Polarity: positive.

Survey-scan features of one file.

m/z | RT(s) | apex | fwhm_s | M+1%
143.964 | 895 | 9.5e1 | 4 | -
574.536 | 895 | 5.6e1 | 6 | -
115.969 | 895 | 3.3e1 | 6 | -
256.923 | 895 | 1.8e1 | 6 | -
313.900 | 895 | 1.4e1 | 6 | -
143.968 | 895 | 9.7e1 | 9 | -
546.515 | 895 | 6.2e1 | 3 | -
137.969 | 895 | 3.4e1 | 6 | -
138.971 | 895 | 1.9e1 | 6 | -
520.487 | 896 | 7.9e1 | 5 | -
141.000 | 896 | 7.1e1 | 15 | -
538.532 | 896 | 6.7e1 | 6 | -
634.628 | 896 | 6.6e1 | 5 | -
518.478 | 896 | 4.9e1 | 5 | -
565.550 | 896 | 3.7e1 | 7 | -
337.292 | 896 | 1.7e1 | 3 | -
620.614 | 896 | 6.0e1 | 6 | -
165.990 | 896 | 4.1e1 | 5 | -
488.455 | 896 | 1.6e1 | 4 | -
399.309 | 896 | 1.4e1 | 4 | -
559.491 | 897 | 1.9e1 | 6 | -
224.988 | 897 | 1.8e1 | 2 | -
522.514 | 897 | 9.5e1 | 5 | -
632.608 | 897 | 5.1e1 | 11 | -
646.624 | 897 | 4.6e1 | 7 | -
610.632 | 897 | 4.4e1 | 5 | -
670.642 | 898 | 2.5e1 | 4 | -
125.977 | 898 | 2.2e1 | 10 | -
626.646 | 898 | 1.8e1 | 3 | -
622.631 | 898 | 7.0e1 | 6 | -
456.449 | 898 | 2.4e1 | 5 | -
506.473 | 899 | 6.7e1 | 5 | -
483.472 | 899 | 2.2e1 | 3 | -
677.647 | 899 | 2.0e1 | 5 | -
555.574 | 900 | 3.4e1 | 4 | -
633.615 | 900 | 2.5e1 | 3 | -
585.520 | 900 | 2.3e1 | 5 | -
508.488 | 900 | 9.4e1 | 8 | -
339.175 | 900 | 8.1e1 | 2 | -
618.597 | 900 | 6.8e1 | 6 | -
624.639 | 900 | 4.4e1 | 5 | -
101.511 | 900 | 3.6e1 | 6 | -
672.632 | 900 | 3.5e1 | 5 | -
575.531 | 900 | 3.1e1 | 4 | -
663.659 | 900 | 2.0e1 | 5 | -
282.282 | 901 | 6.8e1 | 5 | -
590.578 | 901 | 6.6e1 | 5 | -
354.331 | 901 | 4.7e1 | 6 | -
336.330 | 901 | 4.1e1 | 5 | -
636.646 | 901 | 6.8e1 | 6 | -
479.445 | 901 | 2.0e1 | 3 | -
143.968 | 902 | 1.1e2 | 3 | -
223.996 | 902 | 9.8e1 | 11 | -
520.495 | 902 | 7.6e1 | 4 | -
574.538 | 902 | 6.5e1 | 7 | -
704.720 | 902 | 2.8e1 | 4 | -
183.966 | 902 | 2.0e1 | 4 | -
731.727 | 902 | 9.1e0 | 5 | -
145.961 | 902 | 5.4e1 | 10 | -
142.993 | 902 | 4.1e1 | 3 | -
674.673 | 902 | 3.5e1 | 9 | -
552.552 | 903 | 8.7e1 | 9 | -
509.499 | 903 | 4.5e1 | 4 | -
497.484 | 903 | 3.3e1 | 6 | -
659.612 | 903 | 2.7e1 | 2 | -
621.273 | 903 | 4.5e1 | 3 | -
512.525 | 904 | 7.2e1 | 3 | -
243.894 | 904 | 6.6e1 | 4 | -
563.538 | 904 | 3.9e1 | 4 | -
675.650 | 904 | 2.3e1 | 4 | -
369.288 | 904 | 1.9e1 | 5 | -
604.580 | 904 | 7.1e1 | 3 | -
572.525 | 904 | 5.4e1 | 6 | -
511.513 | 904 | 5.0e1 | 6 | -
660.643 | 904 | 4.9e1 | 4 | -
165.994 | 904 | 4.9e1 | 4 | -
101.510 | 904 | 4.1e1 | 3 | -
114.016 | 904 | 2.6e1 | 4 | -
728.716 | 904 | 1.2e1 | 8 | -
517.492 | 904 | 1.2e1 | 5 | -
223.991 | 905 | 9.2e1 | 5 | -
532.494 | 905 | 6.5e1 | 7 | -
480.460 | 905 | 5.1e1 | 7 | -
457.339 | 905 | 4.4e1 | 3 | -
553.548 | 905 | 4.0e1 | 4 | -
117.961 | 905 | 2.2e1 | 7 | -
167.996 | 905 | 1.7e1 | 3 | -
522.510 | 905 | 1.0e2 | 4 | -
592.587 | 905 | 7.9e1 | 3 | -
588.559 | 905 | 6.8e1 | 6 | -
590.561 | 905 | 6.2e1 | 5 | -
138.982 | 905 | 3.7e1 | 3 | -
635.641 | 905 | 3.2e1 | 5 | -
113.967 | 905 | 2.8e1 | 9 | -
498.502 | 906 | 6.7e1 | 4 | -
101.008 | 906 | 3.5e1 | 11 | -
562.539 | 906 | 1.0e2 | 19 | -
496.485 | 906 | 7.8e1 | 6 | -
484.493 | 906 | 4.7e1 | 5 | -
567.589 | 906 | 4.1e1 | 4 | -
649.632 | 906 | 3.8e1 | 7 | -
530.476 | 906 | 3.7e1 | 4 | -
593.610 | 906 | 3.5e1 | 3 | -
490.449 | 906 | 3.2e1 | 4 | -
616.581 | 907 | 5.1e1 | 5 | -
521.487 | 907 | 4.4e1 | 8 | -
553.539 | 907 | 4.1e1 | 4 | -
284.919 | 907 | 3.4e1 | 4 | -
100.956 | 907 | 2.5e1 | 8 | -
144.987 | 908 | 6.8e1 | 10 | -
658.618 | 908 | 4.6e1 | 4 | -
613.554 | 908 | 1.8e1 | 4 | -
554.570 | 908 | 7.0e1 | 4 | -
493.456 | 908 | 2.3e1 | 3 | -
596.607 | 909 | 8.3e1 | 5 | -
582.596 | 909 | 6.7e1 | 4 | -
630.595 | 909 | 6.0e1 | 5 | -
145.961 | 909 | 5.9e1 | 5 | -
704.694 | 909 | 3.6e1 | 9 | -
546.516 | 909 | 7.5e1 | 8 | -
140.999 | 910 | 1.1e2 | 15 | -
113.018 | 910 | 1.0e2 | 47 | -
552.559 | 910 | 9.8e1 | 4 | -
578.573 | 910 | 9.7e1 | 6 | -
540.555 | 910 | 8.7e1 | 8 | -
577.565 | 910 | 5.0e1 | 7 | -
478.425 | 910 | 2.1e1 | 6 | -
691.471 | 910 | 1.9e1 | 6 | -
698.657 | 910 | 1.9e1 | 4 | -
480.461 | 910 | 6.2e1 | 3 | -
650.652 | 910 | 5.7e1 | 10 | -
117.967 | 910 | 2.9e1 | 7 | -
510.495 | 911 | 1.1e2 | 4 | -
588.546 | 911 | 6.5e1 | 7 | -
115.965 | 911 | 5.6e1 | 13 | -
549.526 | 911 | 5.2e1 | 3 | -
525.528 | 911 | 4.8e1 | 8 | -
542.578 | 911 | 3.5e1 | 4 | -
669.664 | 911 | 1.8e1 | 5 | -
186.986 | 911 | 7.6e1 | 5 | -
600.552 | 911 | 4.6e1 | 8 | -
702.706 | 911 | 3.5e1 | 4 | -
625.642 | 911 | 3.3e1 | 3 | -
103.957 | 911 | 2.1e1 | 4 | -
552.548 | 912 | 1.1e2 | 4 | -
636.634 | 912 | 7.0e1 | 4 | -
646.624 | 912 | 6.7e1 | 5 | -
117.961 | 912 | 2.9e1 | 8 | -
648.654 | 912 | 7.4e1 | 5 | -
145.957 | 912 | 6.2e1 | 3 | -
369.296 | 912 | 5.7e1 | 5 | -
596.611 | 913 | 8.3e1 | 9 | -
662.673 | 913 | 6.6e1 | 6 | -
482.472 | 913 | 5.8e1 | 4 | -
605.576 | 913 | 5.0e1 | 3 | -
497.489 | 913 | 3.5e1 | 5 | -
313.920 | 913 | 2.4e1 | 7 | -
703.672 | 913 | 2.1e1 | 4 | -
524.518 | 913 | 1.1e2 | 13 | -
647.645 | 913 | 3.9e1 | 4 | -
654.586 | 913 | 2.4e1 | 3 | -
534.505 | 914 | 9.7e1 | 5 | 53
508.494 | 914 | 8.7e1 | 14 | 43
520.492 | 914 | 8.2e1 | 6 | -
512.520 | 914 | 7.8e1 | 10 | -
659.621 | 914 | 2.8e1 | 4 | -
256.903 | 914 | 2.6e1 | 5 | -
680.638 | 914 | 2.5e1 | 4 | -
456.466 | 914 | 2.2e1 | 4 | -
689.698 | 914 | 2.2e1 | 5 | -
711.706 | 914 | 1.2e1 | 4 | -
756.718 | 914 | 1.0e1 | 3 | -
566.564 | 914 | 1.1e2 | 18 | -
590.576 | 914 | 9.2e1 | 4 | -
145.962 | 914 | 7.1e1 | 3 | -
676.684 | 914 | 5.9e1 | 5 | -
551.547 | 914 | 5.8e1 | 4 | -
567.576 | 914 | 5.1e1 | 8 | -
644.596 | 914 | 4.9e1 | 7 | -
138.979 | 914 | 4.3e1 | 7 | -
468.458 | 914 | 3.4e1 | 5 | -
560.530 | 915 | 8.7e1 | 12 | -
546.504 | 915 | 7.7e1 | 10 | -
539.544 | 915 | 5.7e1 | 14 | -
110.020 | 915 | 4.4e1 | 21 | -
554.562 | 915 | 8.7e1 | 9 | -
101.509 | 915 | 4.9e1 | 17 | -
471.330 | 915 | 3.9e1 | 3 | -
603.588 | 915 | 3.2e1 | 4 | -
478.447 | 915 | 3.2e1 | 4 | -
113.965 | 915 | 2.1e1 | 10 | -
568.582 | 916 | 1.0e2 | 17 | -
608.607 | 916 | 9.1e1 | 6 | -
610.621 | 916 | 7.3e1 | 6 | -
165.994 | 916 | 5.7e1 | 5 | -
589.564 | 916 | 4.2e1 | 7 | -
440.416 | 916 | 1.3e1 | 3 | -
112.520 | 916 | 1.0e2 | 18 | -
624.641 | 916 | 6.2e1 | 6 | -
614.553 | 916 | 4.6e1 | 5 | -
